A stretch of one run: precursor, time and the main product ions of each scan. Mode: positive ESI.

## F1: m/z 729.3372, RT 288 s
strong (>30%): 729.3293
medium (5-30%): 158.9635 405.2259 407.9065 419.2021 421.2093 479.9937 480.3033 550.1014 553.4346 562.1868 566.2334 569.2969 593.3310 599.4111 616.3344 684.8147 727.4248

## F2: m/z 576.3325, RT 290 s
strong (>30%): 104.1090 184.0729
medium (5-30%): 98.9835 140.9585 185.0776 236.0651 265.1000 285.1173 306.8699 321.1236 363.2079 425.0291 445.1030 526.3707 559.3245 560.3226 561.3476 562.1117

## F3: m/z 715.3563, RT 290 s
strong (>30%): 715.3506
medium (5-30%): 179.1064 201.1272 288.9274 295.2060 328.0184 329.1873 466.2500 489.8723 491.9007 514.2364 587.8467 606.2574 670.1606 696.2003 711.3301 712.3245 713.3282

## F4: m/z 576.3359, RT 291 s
strong (>30%): 184.0732
medium (5-30%): 104.1065 107.0851 158.9683 173.1089 279.1074 291.2224 306.1281 338.2402 363.9179 374.9574 419.8470 425.7069 427.1906 495.3015 497.3055 507.4806 576.3389

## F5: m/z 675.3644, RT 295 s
strong (>30%): 259.2032 351.2507
medium (5-30%): 119.0829 127.0702 145.0538 153.1289 163.0557 163.1105 165.0863 196.0369 241.1965 260.2034 302.0602 341.2220 349.2341 352.2499 352.8969 367.2202

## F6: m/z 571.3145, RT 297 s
strong (>30%): 141.0649 181.0856 187.1480 244.0887 245.0972 261.1872 282.9105 384.8448 389.2262 418.3045 435.1453 457.2022 499.1932 503.3327 513.1834 542.0980 568.2718 569.2619

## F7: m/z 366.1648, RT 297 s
strong (>30%): 107.9621 148.0807 185.0872 202.0966 213.0431 219.0457 222.0515 233.1601 240.0849 245.0286 252.0819 261.0305 272.0630 273.1805 275.0479 297.0623 321.1130 364.2198

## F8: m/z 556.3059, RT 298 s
strong (>30%): 184.0729
medium (5-30%): 97.1017 104.1054 111.0465 128.0370 158.9631 185.0793 271.1388 277.9715 288.9210 367.2399 373.2329 419.9530 493.8365 497.2284 498.2463 553.2846 554.3696

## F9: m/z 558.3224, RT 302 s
strong (>30%): 184.0730
medium (5-30%): 54.9123 104.1054 132.0883 166.0597 185.0787 191.1140 193.9251 199.1593 201.0907 220.1075 258.1097 275.1119 285.0739 292.1188 522.2982 540.3132 555.3662

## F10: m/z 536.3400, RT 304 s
strong (>30%): 184.0726
medium (5-30%): 104.1091 117.0631 124.9969 176.9899 185.0722 207.0609 213.0256 239.0928 308.1717 345.1487 355.8643 391.1443 399.0680 407.0350 448.2787 495.1547 507.9508

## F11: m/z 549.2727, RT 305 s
strong (>30%): 109.0983 178.1250 184.0725 217.1089 241.1005 267.1545 283.1259 285.1634 347.1483 387.2143 393.2018 397.1740 404.0933 429.0639 437.1071 455.4412 511.2038 531.2588

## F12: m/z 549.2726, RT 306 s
strong (>30%): 549.2652
medium (5-30%): 109.0982 137.0214 158.9636 161.1289 184.0731 188.9163 193.1275 196.0174 240.9612 335.6569 341.8547 359.1758 370.2011 371.8495 388.2330 405.2124 417.1836

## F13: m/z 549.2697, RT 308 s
strong (>30%): 549.2682
medium (5-30%): 146.1012 161.1312 184.0729 206.9317 259.2028 268.0696 275.0683 289.0826 293.0654 321.0553 354.8959 355.1471 366.2366 375.1684 377.1640 381.2000 394.6586

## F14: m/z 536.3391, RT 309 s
strong (>30%): 104.1052 184.0728 518.3271
medium (5-30%): 105.1149 109.1004 185.0737 197.0415 255.2113 258.1030 271.1811 283.2118 335.0339 347.1594 424.2008 447.2600 448.2852 519.3250 534.3320

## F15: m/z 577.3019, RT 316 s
strong (>30%): 104.1057 397.2303 521.2256
medium (5-30%): 184.0735 204.0305 235.1664 264.8694 277.2094 282.1067 296.9449 342.9036 367.2349 373.1827 401.2249 427.1473 457.2511 477.1847 556.3546

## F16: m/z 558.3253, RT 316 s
strong (>30%): 104.1081 184.0728 555.3149 558.3264
medium (5-30%): 158.9637 173.0957 182.0430 185.0729 187.1126 258.1135 303.1509 334.6734 345.9183 410.9836 530.1675 539.3750 540.3182 556.3174

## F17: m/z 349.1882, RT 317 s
strong (>30%): 121.1013 130.9994 131.0837 147.0484 149.0923 158.9963 172.9386 199.1086 214.0610 240.0879 263.1594 264.8960 272.8782 276.8674 287.1609 291.1543 299.2101 336.9455

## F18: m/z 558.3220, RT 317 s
strong (>30%): 104.1056 184.0719 555.3052 556.3100
medium (5-30%): 166.0634 219.2105 258.1167 271.1253 293.1953 301.2099 319.9583 375.2460 455.2497 538.3665 539.3698 540.3020 552.3001 558.3224

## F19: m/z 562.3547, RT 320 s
strong (>30%): 104.1066 184.0732 544.3380
medium (5-30%): 105.0682 105.1064 107.0481 125.0000 185.0750 220.9353 263.1502 282.9010 344.2220 351.1205 367.1716 370.1905 545.3453
weak (<5%): 387.1759 501.2906

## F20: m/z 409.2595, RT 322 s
strong (>30%): 409.2592
medium (5-30%): 93.0677 95.0862 98.9835 165.0966 185.0952 185.1304 188.9519 197.0554 211.0751 217.0911 231.9126 237.0783 285.1437 287.0866 323.2220 382.8092 407.2280

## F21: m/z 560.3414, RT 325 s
strong (>30%): 104.1043 184.0721
medium (5-30%): 185.0775 204.9099 220.9393 230.9134 258.1020 303.2338 320.8809 363.9021 373.0285 376.0675 429.8925 455.2538 457.2746 473.2764 544.3628 552.0918

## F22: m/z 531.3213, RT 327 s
strong (>30%): 121.1037 179.1438 277.2166 351.2518
medium (5-30%): 93.0748 109.1066 130.0739 135.1236 164.1059 177.1239 191.0671 207.1382 225.8548 285.9345 304.9172 314.9339 337.4168 396.9399

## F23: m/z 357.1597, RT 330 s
strong (>30%): 119.0842 156.0357 158.9978 182.0347 195.1006 228.0551 276.1285 293.0527 311.0629 315.1579 355.1883 357.1543
medium (5-30%): 130.9998 219.0512 227.0213 233.0275 267.1273 316.1648

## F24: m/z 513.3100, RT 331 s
strong (>30%): 117.0683 156.0338 161.1314 184.0718 213.1620 241.1932 259.2046 276.1264 348.1499 352.2616 357.1552 358.1580
medium (5-30%): 129.0725 171.1168 191.0394 215.1775 231.2113 277.2136

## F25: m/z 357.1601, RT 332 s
strong (>30%): 131.0007 201.0046 276.1245 293.0500 311.0662 355.1882
medium (5-30%): 111.0147 147.0316 161.0694 169.9388 191.0254 228.0529 230.0791 275.0439 294.0556 315.1596 341.2037 357.1599

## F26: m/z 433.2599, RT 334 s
strong (>30%): 433.2553
medium (5-30%): 147.0818 156.0286 156.0982 159.0763 159.9737 184.0728 195.8834 243.0941 245.1433 251.0964 311.9383 320.1465 321.1229 349.1617 351.1750 359.2204 378.8896

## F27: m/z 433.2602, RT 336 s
strong (>30%): 433.2567
medium (5-30%): 104.0607 153.1241 155.0065 181.0482 208.0416 230.0919 237.0816 251.1595 267.1261 293.1217 303.0991 307.1038 319.0693 347.2189 353.2414 367.1788 377.2074

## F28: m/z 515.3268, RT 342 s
strong (>30%): 184.0715 261.2200
medium (5-30%): 105.0695 121.1020 123.1205 135.1154 145.1026 149.1345 161.1332 175.1451 187.1497 233.2246 243.2086 244.2161 262.2232 335.2658 353.2749 358.1851

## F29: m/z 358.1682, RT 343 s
strong (>30%): 133.0987 156.0356 196.1090 217.0323 219.0516 228.0601 257.1237 277.1340 293.0540 311.0653 317.1799 335.1873
medium (5-30%): 145.1000 187.1071 191.0379 268.1329 278.1359 279.0456

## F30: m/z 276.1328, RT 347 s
strong (>30%): 131.0006 156.0346
medium (5-30%): 105.0213 108.0161 110.0130 110.0318 112.9930 118.0285 121.0985 129.0208 135.0279 147.0797 149.0136 157.1056 184.0734 203.0214 230.9540 240.1032

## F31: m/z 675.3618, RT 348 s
strong (>30%): 675.3539
medium (5-30%): 121.1029 127.0908 134.9955 163.0601 237.0788 243.1044 261.2151 321.2027 397.0121 413.2185 442.1194 524.1915 534.6596 535.2858 540.2979 569.2130 672.3328

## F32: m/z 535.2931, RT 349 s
strong (>30%): 535.2858
medium (5-30%): 104.1034 109.0277 116.0427 126.0897 151.1138 184.8817 203.0513 219.0606 240.1107 299.1862 336.2228 351.2059 357.2026 367.1751 377.0877 389.1321 443.6812

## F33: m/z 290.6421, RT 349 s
strong (>30%): 104.1063 112.9886 162.9468 184.0725 192.9571
medium (5-30%): 105.0722 113.0902 142.0145 156.9802 162.0906 162.1311 169.0429 179.1439 181.0215 223.9866 229.9773 243.1721 245.0880

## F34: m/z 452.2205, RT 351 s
strong (>30%): 234.1460
medium (5-30%): 91.0487 123.1193 131.0882 143.0288 146.0677 195.1101 197.0973 201.1723 235.1494 239.1296 276.1292 285.1878 356.2182 357.2334 387.2062 392.1860 395.1907

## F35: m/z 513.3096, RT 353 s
strong (>30%): 511.2870
medium (5-30%): 119.0847 121.1007 131.0886 145.0974 146.1066 147.1174 161.1041 161.1300 175.1507 177.1620 231.2046 241.1901 241.2185 242.2021 259.2042 296.9910 439.2494

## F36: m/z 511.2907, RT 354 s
strong (>30%): 511.2881
medium (5-30%): 104.1055 141.1267 143.0840 158.9615 169.0275 181.1020 213.1568 241.2041 255.2076 276.1434 314.0769 315.1818 347.0970 353.1372 377.1732 393.1630 469.3270

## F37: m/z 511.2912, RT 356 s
strong (>30%): 511.2841
medium (5-30%): 91.0524 139.0087 158.9585 159.1091 161.1263 174.9490 185.0437 186.0440 229.0843 245.1872 272.1649 273.1377 282.9102 301.2184 331.2339 425.2731 435.1655

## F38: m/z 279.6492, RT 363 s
strong (>30%): 112.9912 184.0724
medium (5-30%): 104.1093 105.0738 124.9988 131.0001 139.0296 156.0285 158.0411 167.0685 180.9517 192.9556 207.0460 210.9691 223.0513 228.9715 241.1122 255.0029

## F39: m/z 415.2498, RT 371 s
strong (>30%): 133.0635 144.0758 150.1254 243.1103 306.2186 341.2077 344.1846
medium (5-30%): 103.9551 107.9684 122.1013 134.0650 171.0177 173.1324 268.1158 293.1104 297.2237 350.1846 367.1855

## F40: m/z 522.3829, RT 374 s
strong (>30%): 522.3805
medium (5-30%): 184.0731 236.1463 520.3902
weak (<5%): 91.0548 124.9907 135.1161 144.1017 149.0978 162.0226 249.1151 285.2261 342.2280 380.1637 426.2463 481.3399 504.2280 519.7548

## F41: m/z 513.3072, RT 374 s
strong (>30%): 513.3063
medium (5-30%): 181.9926 186.0464 187.1471 199.0308 205.0847 282.1756 291.1385 346.2158 350.1746 356.0799 363.1899 381.1811 407.1532 428.2044 452.2757 466.2176 469.3210

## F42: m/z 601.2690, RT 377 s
strong (>30%): 601.2609
medium (5-30%): 250.9870 285.1011 319.2225 339.2889 345.0253 441.2729
weak (<5%): 198.9658 294.9604 301.2209 315.2807 337.0995 363.2541 377.9349 391.2642 441.2075 476.3654 528.3232

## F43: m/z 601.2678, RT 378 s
strong (>30%): 601.2634
medium (5-30%): 98.9842 219.0192 226.9569 275.2009 278.1806 279.2045 287.2082 303.2203 315.1891 335.0668 339.2857 345.0490 347.2202 399.1527 410.2054 482.8414 519.4670

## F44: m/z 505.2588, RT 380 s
strong (>30%): 176.9915 195.0018 311.2557 505.2531
medium (5-30%): 140.1374 146.9807 196.0195 312.2595 313.2764 341.0494 345.0193 351.2493 412.1907 414.2169 431.2186 432.2218 445.2647 487.2367

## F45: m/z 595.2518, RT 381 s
strong (>30%): 595.2469
medium (5-30%): 183.0002 199.1537 224.9795 246.9583 264.9656 282.9783 300.9898 314.2132 341.0313 347.1188 369.2405 381.2342 527.2338 533.2839 536.2280 553.2764 579.2177

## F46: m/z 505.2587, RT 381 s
strong (>30%): 176.9911 195.0026 311.2654
medium (5-30%): 114.0574 123.1103 199.0723 264.1193 266.9602 269.0409 312.2621 319.1926 351.1387 351.2563 404.7900 413.2083 431.2105 445.2688 505.2532

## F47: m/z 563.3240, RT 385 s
strong (>30%): 105.1068 158.9587 235.1121 303.1232 306.0234 310.9170 326.2007 328.1555 347.2224 371.0519 371.2189 399.2470 428.8619 431.1772 469.2114 481.1939 497.2740 500.2698

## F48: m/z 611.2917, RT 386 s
strong (>30%): 611.2834
medium (5-30%): 347.2207 507.2771 537.2294 538.2594 539.2589 551.2755 565.2751 567.2968 568.2960
weak (<5%): 135.0022 147.0749 269.1301 289.1453 485.0696 527.2631 537.2940 566.2852

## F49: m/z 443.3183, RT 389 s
strong (>30%): 161.1320
medium (5-30%): 105.0678 131.0827 145.1022 147.1109 163.0773 171.1135 185.1271 210.1362 237.1577 279.2065 281.1887 299.2046 310.1729 341.1755 343.2258 347.1551 382.1743

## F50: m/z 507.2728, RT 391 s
strong (>30%): 195.0029 467.3131
medium (5-30%): 95.0845 109.1047 120.9649 176.9906 178.8405 187.9578 269.0385 313.2752 314.2771 371.2110 415.2232 433.2370 445.3299 465.2672 466.3109 468.3157

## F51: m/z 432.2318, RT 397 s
strong (>30%): 432.2272
medium (5-30%): 396.2488 397.2504
weak (<5%): 119.0786 147.0801 159.0063 161.1365 166.1268 190.8443 203.0908 227.1847 255.2166 275.1513 286.0995 287.1022 287.1992 335.2306 363.1988

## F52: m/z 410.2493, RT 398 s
strong (>30%): 183.0567 185.0536 200.0839
medium (5-30%): 95.0838 109.0991 119.0846 133.0979 147.0788 182.0724 184.0607 201.0886 202.0800 283.1272
weak (<5%): 124.0929 149.0900 164.1047 165.0489 380.2032

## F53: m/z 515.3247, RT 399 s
strong (>30%): 515.3177
medium (5-30%): 129.0499 131.0813 137.1332 156.9650 180.0050 226.9506 249.2301 331.2340 341.0381 341.2220 357.1643 363.1898 411.2697 473.1725 485.1833 497.2559 511.1492

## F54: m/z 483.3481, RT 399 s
strong (>30%): 483.3416
medium (5-30%): 95.0842 187.1424 215.0783 217.1321 230.1549 256.9043 257.0543 259.1646 328.2273 365.1332 375.1880 383.2375 399.1870 422.9225 428.7461 435.0951 481.2437

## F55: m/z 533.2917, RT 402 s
strong (>30%): 176.9917 195.0023 533.2838
medium (5-30%): 124.1372 195.1741 196.0128 319.2148 339.2903 340.2914 341.2865 379.2778 380.1892 394.1137 402.7899 441.2336 442.2631 463.1566 496.8346

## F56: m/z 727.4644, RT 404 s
strong (>30%): 382.2110
medium (5-30%): 107.9684 170.0924 262.9273 268.1028 273.1421 274.1637 275.1613 292.1537 302.1469 357.1874 373.2340 375.2657 383.2119 429.2578 436.2630 481.1112 563.1365

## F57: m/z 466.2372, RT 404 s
strong (>30%): 370.2320 466.2329
medium (5-30%): 107.0912 111.0779 172.0905 189.0889 193.0420 201.0850 209.0936 223.1740 264.2292 371.2246 404.3896 405.2064 407.2642 419.1865 430.0458 430.2536

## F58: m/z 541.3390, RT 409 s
strong (>30%): 541.3325
medium (5-30%): 158.9584 168.9363 173.0770 194.9570 218.0831 301.1369 345.2072 377.3031 379.2811 388.8680 395.4774 416.8620 424.4583 463.2502 525.3156 534.4275 539.3387

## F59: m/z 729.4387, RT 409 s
strong (>30%): 302.1506 382.2120
medium (5-30%): 177.0823 273.1407 274.1522 291.1673 301.1438 351.2049 353.2076 356.2000 373.2215 377.2381 383.2145 397.1652 437.2726 540.8511 552.3998 692.4390

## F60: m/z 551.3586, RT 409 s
strong (>30%): 551.3542
medium (5-30%): 121.0980 133.0779 184.0999 220.9344 255.1081 265.9330 270.3161 303.1469 345.8917 363.2869 401.2649 433.3279 483.8992 488.2035 521.2546 531.3173 549.2179

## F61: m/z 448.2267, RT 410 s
strong (>30%): 127.0699 137.0909 163.0708 188.0632 227.1389 269.0899 273.1863 279.1693 331.1643 333.2719 335.1644 359.1973 384.2628 401.1606 413.2527 417.2502 418.2399 441.1675

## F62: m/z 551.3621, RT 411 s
strong (>30%): 113.0601 126.9510 135.0063 194.9317 223.0988 239.0181 245.1991 262.0490 305.0934 345.1586 379.2766 423.1833 483.1929 502.2653 519.2625 520.2717 529.2501 547.2646

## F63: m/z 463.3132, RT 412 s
strong (>30%): 186.0847 187.0851 199.0858 206.1223 212.9033 214.9118 241.0784 245.1061 249.1043 258.1977 262.9201 266.1830 287.1469 315.1984 332.1617 337.1582 377.2049 443.2736

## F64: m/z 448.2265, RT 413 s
strong (>30%): 448.2228
medium (5-30%): 288.1917 289.1949 420.2353
weak (<5%): 133.1026 152.1093 163.0765 166.0092 221.0563 287.0228 287.1938 352.1628 358.2338 384.2520 387.2693 417.2581 419.2761 427.3673

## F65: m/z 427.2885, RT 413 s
strong (>30%): 161.1309
medium (5-30%): 93.0691 119.0839 121.1005 136.1192 147.0653 147.1131 162.0920 163.1089 175.0704 175.1099 189.1628 195.0492 213.1246 271.2053 289.2288 299.2022 427.2930

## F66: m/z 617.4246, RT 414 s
strong (>30%): 109.0999 131.0825 135.0817 143.0860 145.1000 147.0803 167.1042 209.1263 213.1256 411.2689
medium (5-30%): 110.1019 137.1217 155.1012 184.1218 196.1300 233.1528 307.1768 330.9156

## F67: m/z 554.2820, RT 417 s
strong (>30%): 467.2480 485.2475 503.2700 513.2469 521.2767 522.2899 531.2615 549.2732
medium (5-30%): 468.2524 473.2666 485.2782 487.2685 503.3998 504.2805 509.2753 515.2853 532.2603 550.2753

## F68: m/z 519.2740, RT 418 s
strong (>30%): 517.3743
medium (5-30%): 156.0588 184.0679 240.0910 298.1369 316.0829 329.2054 347.2558 349.1870 364.1378 371.8804 373.2980 417.3302 444.3057 451.2712 452.2871 473.2567 474.2661

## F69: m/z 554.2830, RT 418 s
strong (>30%): 467.2397 503.2613 515.2841 521.2732 531.2635 532.2540 550.2756
medium (5-30%): 131.0792 226.9508 356.9578 485.2510 494.2519 504.2764 522.2758 523.2586 533.2579 549.2833 551.2755

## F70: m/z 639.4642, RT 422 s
strong (>30%): 331.2248 332.2319
medium (5-30%): 175.9461 276.8150 287.1211 288.9450 303.1932 305.1091 309.2500 333.2350 354.1965 391.1768 459.8530 467.2847 467.3175 483.2929 621.3888 622.3924

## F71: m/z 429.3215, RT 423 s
strong (>30%): 429.3195
medium (5-30%): 93.0768 105.0722 119.0832 121.1010 143.0864 145.1021 158.9642 175.1115 207.2044 209.0908 213.1624 222.1318 283.2379 284.2492 301.2124 335.1945 392.3305

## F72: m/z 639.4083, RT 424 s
strong (>30%): 639.4059
medium (5-30%): 157.0226 175.9538 189.1218 192.9509 220.9351 247.0924 271.2109 299.9027 319.2152 329.2347 332.9611 339.2073 375.2409 395.8388 424.8902 440.0709 621.3942

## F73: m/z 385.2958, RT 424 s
strong (>30%): 107.9703 163.0597 167.0793 177.0217 178.8908 189.0149 210.9306 227.1037 253.0623 253.1858 286.3048 299.1205 325.0227 332.0787 337.2085 341.1634 347.2261 373.1710

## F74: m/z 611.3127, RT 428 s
strong (>30%): 611.3096
medium (5-30%): 159.1147 189.0948 200.9482 226.9473 278.9052 336.9401 340.8673 345.2532 356.0569 479.3372 547.4413 564.4137 565.4212 581.2563 608.4369 609.3995
weak (<5%): 108.0100

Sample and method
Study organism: Scleractinia
MS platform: maXis
Preparation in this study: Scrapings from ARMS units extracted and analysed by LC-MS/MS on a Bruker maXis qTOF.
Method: maXis qTOF LC-MS
Setting: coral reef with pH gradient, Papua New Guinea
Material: ARMS unit scrapings
Study: Papua New Guinea pH gradient ARMS
